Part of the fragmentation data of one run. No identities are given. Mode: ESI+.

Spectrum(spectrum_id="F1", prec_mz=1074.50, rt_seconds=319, mass=[1072.440,1058.230,1021.969,1006.775,932.749,839.768,362.994,360.998,345.014,323.033], intensity=[17,52,23,22,22,20,20,100,18,19])

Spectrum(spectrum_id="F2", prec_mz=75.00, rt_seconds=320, mass=[70.064,69.044,61.032,60.044,59.048,56.049,55.053,53.037,53.001,51.023], intensity=[5,7,12,11,100,6,7,3,17,5])

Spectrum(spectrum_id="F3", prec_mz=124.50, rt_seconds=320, mass=[121.032,118.087,109.040,86.097,70.068,69.070,65.039,59.050,58.066,56.050], intensity=[20,62,18,100,16,21,16,43,50,16])

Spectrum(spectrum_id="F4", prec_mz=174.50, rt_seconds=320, mass=[171.112,159.112,153.065,136.038,135.044,133.031,113.108,72.081,56.050,55.053], intensity=[26,84,29,100,31,21,32,77,18,34])

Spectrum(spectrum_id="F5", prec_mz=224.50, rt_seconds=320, mass=[218.138,205.158,165.055,159.065,149.024,136.076,126.066,119.050,91.055,85.029], intensity=[64,29,44,30,22,35,100,24,19,51])

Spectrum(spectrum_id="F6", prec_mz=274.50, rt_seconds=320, mass=[259.136,258.133,248.149,230.139,212.128,153.041,149.024,136.013,132.101,86.096], intensity=[15,77,14,68,21,76,100,13,16,12])

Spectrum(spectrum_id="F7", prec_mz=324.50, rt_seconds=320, mass=[320.165,317.143,316.137,307.065,203.056,196.094,191.085,176.065,175.023,159.113], intensity=[21,20,100,54,12,13,19,11,40,67])

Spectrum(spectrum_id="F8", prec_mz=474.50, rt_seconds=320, mass=[446.118,445.116,429.085,369.118,342.018,341.017,242.114,223.103,147.065,126.066], intensity=[23,56,39,26,25,52,44,29,23,100])

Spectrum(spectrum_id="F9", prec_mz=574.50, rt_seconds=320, mass=[555.248,360.990,345.018,316.133,307.063,294.156,285.084,280.070,276.143,153.040], intensity=[39,57,43,100,56,42,54,43,50,70])

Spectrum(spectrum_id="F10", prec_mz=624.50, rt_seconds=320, mass=[613.175,612.177,611.183,610.185,356.068,355.067,329.050,281.052,266.995,221.084], intensity=[23,41,56,65,39,100,18,30,21,40])

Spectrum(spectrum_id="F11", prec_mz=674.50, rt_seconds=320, mass=[651.107,431.078,430.088,429.091,360.994,354.092,345.022,341.016,307.069,221.084], intensity=[32,36,39,88,100,49,72,74,33,41])

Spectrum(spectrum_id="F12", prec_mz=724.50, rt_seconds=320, mass=[713.883,708.863,703.410,701.003,362.994,360.998,354.094,346.022,345.022,323.040], intensity=[28,43,28,23,24,100,25,30,51,58])

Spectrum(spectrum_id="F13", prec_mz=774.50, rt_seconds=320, mass=[764.031,762.393,761.211,760.221,759.224,758.226,753.032,742.998,360.996,345.030], intensity=[32,22,25,84,86,91,22,22,100,44])

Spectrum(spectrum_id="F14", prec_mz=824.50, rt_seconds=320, mass=[818.307,810.028,802.204,801.854,360.995,355.063,345.008,325.100,323.038,197.064], intensity=[14,21,17,17,100,19,21,18,21,15])

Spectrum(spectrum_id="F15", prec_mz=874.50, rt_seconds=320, mass=[860.052,854.334,851.991,848.757,840.710,829.674,826.788,776.754,360.990,345.011], intensity=[22,14,25,14,14,14,14,14,100,36])

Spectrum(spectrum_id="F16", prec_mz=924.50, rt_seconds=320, mass=[921.999,920.788,911.226,908.298,907.251,906.252,903.843,900.910,360.991,345.017], intensity=[48,23,20,25,27,58,20,22,100,19])

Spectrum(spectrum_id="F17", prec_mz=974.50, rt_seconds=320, mass=[972.780,970.799,967.220,965.684,961.325,487.183,360.996,345.022,280.070,197.074], intensity=[17,14,17,14,31,15,100,21,15,15])

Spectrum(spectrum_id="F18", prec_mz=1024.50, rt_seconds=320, mass=[1021.806,1020.753,1013.364,1010.772,1008.565,1006.686,362.999,360.997,345.024,323.046], intensity=[36,36,36,27,54,36,54,100,56,49])

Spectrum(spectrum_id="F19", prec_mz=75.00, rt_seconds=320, mass=[69.044,65.038,61.034,60.044,59.048,58.867,56.049,53.040,53.002,51.022], intensity=[8,5,18,17,100,5,4,6,14,5])

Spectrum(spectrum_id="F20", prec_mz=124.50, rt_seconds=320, mass=[121.033,118.086,91.055,86.098,72.081,69.071,65.039,59.073,59.050,58.065], intensity=[16,51,13,100,16,17,15,13,34,34])

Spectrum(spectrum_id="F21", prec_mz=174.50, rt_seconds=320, mass=[171.112,159.112,153.065,136.039,135.043,133.031,113.107,72.080,56.049,55.053], intensity=[21,72,25,100,25,22,26,62,16,28])

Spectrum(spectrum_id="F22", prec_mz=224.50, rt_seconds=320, mass=[218.140,205.157,165.055,159.065,149.023,136.075,126.067,123.044,119.048,85.029], intensity=[61,29,39,22,26,37,100,25,29,39])

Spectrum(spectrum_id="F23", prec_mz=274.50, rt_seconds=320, mass=[260.161,258.133,248.148,231.144,230.139,212.128,153.041,149.024,136.015,132.101], intensity=[15,77,16,15,82,21,89,100,18,18])

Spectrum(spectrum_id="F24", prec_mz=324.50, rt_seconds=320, mass=[320.165,317.139,316.138,307.065,301.135,196.097,191.086,176.062,175.024,159.114], intensity=[14,24,100,54,11,11,23,12,42,56])

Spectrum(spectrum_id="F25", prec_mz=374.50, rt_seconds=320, mass=[371.097,360.992,357.074,356.067,355.068,266.998,199.921,159.111,149.022,126.065], intensity=[37,35,18,35,82,54,19,100,28,29])

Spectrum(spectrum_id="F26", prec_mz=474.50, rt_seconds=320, mass=[460.250,447.119,446.125,445.120,429.090,341.019,242.115,221.085,147.067,126.067], intensity=[24,22,22,58,43,71,61,32,26,100])

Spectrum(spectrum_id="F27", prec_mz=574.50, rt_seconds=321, mass=[562.235,561.907,551.233,360.997,317.139,316.137,307.066,294.151,285.081,280.063], intensity=[40,52,40,39,39,100,88,71,62,37])

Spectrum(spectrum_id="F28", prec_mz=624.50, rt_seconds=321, mass=[612.180,611.183,610.181,357.063,356.067,355.069,345.015,281.049,266.997,221.083], intensity=[66,52,79,33,39,100,34,33,38,40])

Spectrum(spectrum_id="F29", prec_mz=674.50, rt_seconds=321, mass=[511.224,430.095,429.090,361.989,361.000,356.075,355.075,345.026,341.015,338.111], intensity=[34,51,100,39,51,32,87,50,85,30])

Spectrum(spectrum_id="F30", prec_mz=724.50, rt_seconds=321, mass=[719.016,707.128,704.162,560.810,362.991,362.005,360.995,345.025,323.041,307.066], intensity=[48,17,17,15,43,20,100,32,17,16])

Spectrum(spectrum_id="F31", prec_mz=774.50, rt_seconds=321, mass=[766.714,761.752,761.213,759.214,758.224,755.358,668.887,361.997,360.995,345.019], intensity=[33,49,66,55,96,54,38,47,100,48])

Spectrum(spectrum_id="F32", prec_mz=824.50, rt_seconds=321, mass=[822.246,820.804,809.029,805.322,804.340,802.175,362.995,361.990,360.994,323.031], intensity=[34,53,27,26,35,26,36,39,100,28])

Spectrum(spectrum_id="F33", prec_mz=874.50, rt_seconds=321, mass=[872.879,869.711,862.194,859.852,855.911,853.829,850.762,362.999,360.995,345.022], intensity=[12,29,17,25,16,29,41,18,100,34])

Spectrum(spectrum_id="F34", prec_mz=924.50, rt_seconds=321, mass=[922.017,920.804,909.364,909.262,907.274,906.249,596.040,363.000,361.992,360.994], intensity=[40,68,19,19,14,18,15,21,15,100])

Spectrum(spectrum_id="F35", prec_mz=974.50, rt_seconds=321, mass=[967.804,962.758,961.846,960.406,959.421,954.437,954.136,361.998,360.996,345.024], intensity=[24,32,32,27,32,26,26,21,100,32])

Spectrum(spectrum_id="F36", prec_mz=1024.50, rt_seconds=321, mass=[1021.784,1012.805,982.240,878.776,812.057,362.990,360.996,346.022,345.018,296.060], intensity=[40,18,35,17,16,27,100,16,26,22])

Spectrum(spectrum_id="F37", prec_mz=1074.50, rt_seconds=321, mass=[1070.072,1064.711,1059.874,1058.329,1056.346,1050.543,362.994,360.993,345.017,280.076], intensity=[21,21,35,35,35,52,31,100,48,25])

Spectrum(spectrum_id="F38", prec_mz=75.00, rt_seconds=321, mass=[71.066,69.042,65.038,61.040,61.028,60.046,59.049,56.049,55.056,53.002], intensity=[4,4,7,6,9,17,100,4,5,13])

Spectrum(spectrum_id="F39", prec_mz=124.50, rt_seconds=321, mass=[121.035,118.086,86.097,86.060,84.046,72.083,65.039,59.050,58.065,55.054], intensity=[16,60,100,13,12,15,15,31,31,14])

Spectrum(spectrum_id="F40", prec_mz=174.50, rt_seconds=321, mass=[159.113,153.066,136.040,135.045,133.032,113.107,104.053,72.081,56.051,55.055], intensity=[76,27,100,27,25,32,21,72,25,34])

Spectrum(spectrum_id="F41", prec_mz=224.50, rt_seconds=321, mass=[218.140,205.159,165.056,159.066,149.023,136.077,126.067,123.045,119.050,85.028], intensity=[69,36,53,29,31,44,100,28,28,53])

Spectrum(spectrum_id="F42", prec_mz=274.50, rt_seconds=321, mass=[258.132,230.138,212.127,163.062,153.041,150.026,149.023,136.013,132.102,86.096], intensity=[63,63,20,11,76,14,100,18,16,14])

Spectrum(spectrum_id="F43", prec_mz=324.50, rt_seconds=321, mass=[320.162,317.139,316.136,307.068,280.118,191.085,175.022,159.113,156.074,126.064], intensity=[21,26,71,40,17,39,56,100,18,20])

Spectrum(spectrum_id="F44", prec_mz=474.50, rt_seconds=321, mass=[460.252,446.123,445.120,430.087,429.089,369.119,341.019,242.113,223.109,126.066], intensity=[25,36,79,25,47,28,67,62,22,100])

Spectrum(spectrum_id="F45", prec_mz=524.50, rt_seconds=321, mass=[519.131,517.269,504.116,503.108,415.034,288.203,282.050,281.049,280.070,264.097], intensity=[36,44,22,40,26,18,31,100,24,26])

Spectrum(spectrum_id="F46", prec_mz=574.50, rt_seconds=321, mass=[563.234,560.118,557.107,551.214,354.096,345.021,316.150,307.066,294.156,280.081], intensity=[80,40,40,52,66,59,45,100,51,92])

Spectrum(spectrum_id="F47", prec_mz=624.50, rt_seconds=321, mass=[613.183,612.190,611.178,610.187,360.996,356.073,355.070,354.096,323.039,221.088], intensity=[25,69,57,100,15,25,81,21,14,24])

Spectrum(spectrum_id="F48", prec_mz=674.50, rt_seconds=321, mass=[651.099,431.091,429.093,360.992,355.071,345.023,342.021,341.022,329.049,221.088], intensity=[42,26,73,100,59,44,29,39,24,42])

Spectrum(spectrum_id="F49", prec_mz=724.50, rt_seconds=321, mass=[712.321,710.658,707.839,701.006,362.997,360.993,347.032,346.035,345.021,332.110], intensity=[30,18,20,15,23,100,14,16,36,14])

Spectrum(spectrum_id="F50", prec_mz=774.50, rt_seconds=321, mass=[770.030,760.665,760.216,759.215,758.219,754.681,754.333,360.990,345.020,323.035], intensity=[14,17,33,40,49,14,20,100,16,21])

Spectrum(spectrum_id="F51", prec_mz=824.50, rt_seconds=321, mass=[821.307,819.313,816.344,813.881,362.995,361.996,360.991,356.079,345.015,323.033], intensity=[29,18,26,23,28,37,100,31,19,26])

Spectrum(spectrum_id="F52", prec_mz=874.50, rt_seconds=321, mass=[872.879,857.382,732.353,722.796,363.002,361.998,360.997,345.015,323.042,280.077], intensity=[19,24,17,22,24,40,100,35,21,26])

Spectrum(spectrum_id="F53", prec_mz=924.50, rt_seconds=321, mass=[921.994,920.779,916.568,916.447,914.849,910.557,908.269,429.089,360.996,345.025], intensity=[53,16,28,20,16,16,36,17,100,20])

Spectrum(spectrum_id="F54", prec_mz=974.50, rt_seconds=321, mass=[969.654,968.814,968.273,968.185,954.655,954.507,937.100,362.995,360.999,197.067], intensity=[27,20,27,34,27,27,27,29,100,21])

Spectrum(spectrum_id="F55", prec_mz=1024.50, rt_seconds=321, mass=[1016.296,1011.498,1006.940,1004.427,1002.379,1000.868,856.911,362.991,360.993,345.016], intensity=[44,17,17,41,23,29,21,25,100,36])

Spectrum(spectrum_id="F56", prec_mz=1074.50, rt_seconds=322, mass=[1072.721,1068.414,1068.119,1060.315,1056.795,1055.208,1051.468,1051.358,360.996,197.070], intensity=[45,56,45,45,45,45,44,100,98,53])

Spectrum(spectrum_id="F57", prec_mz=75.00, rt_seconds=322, mass=[69.044,65.039,61.034,60.045,59.049,57.059,56.051,55.055,53.003,51.024], intensity=[10,4,8,22,100,5,5,4,14,3])

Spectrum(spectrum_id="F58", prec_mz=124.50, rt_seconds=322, mass=[118.087,110.034,86.095,72.080,70.064,65.038,59.048,58.065,56.049,55.054], intensity=[48,13,100,13,12,14,27,46,12,15])

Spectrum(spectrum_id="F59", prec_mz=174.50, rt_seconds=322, mass=[171.112,159.112,153.065,136.039,135.043,133.031,113.106,72.080,56.049,55.054], intensity=[22,75,28,100,30,22,28,67,22,31])

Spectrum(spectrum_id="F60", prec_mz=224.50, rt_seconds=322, mass=[218.138,205.158,165.055,159.064,149.024,136.075,126.065,119.047,91.054,85.028], intensity=[73,33,53,27,29,46,100,25,25,60])

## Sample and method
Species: Homo sapiens
Instrument: TripleTOF 5600+
Study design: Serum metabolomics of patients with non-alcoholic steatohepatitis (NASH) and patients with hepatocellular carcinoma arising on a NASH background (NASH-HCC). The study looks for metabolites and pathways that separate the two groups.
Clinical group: NASH without carcinoma
Method: SWATH positive mode
Material: serum
Title: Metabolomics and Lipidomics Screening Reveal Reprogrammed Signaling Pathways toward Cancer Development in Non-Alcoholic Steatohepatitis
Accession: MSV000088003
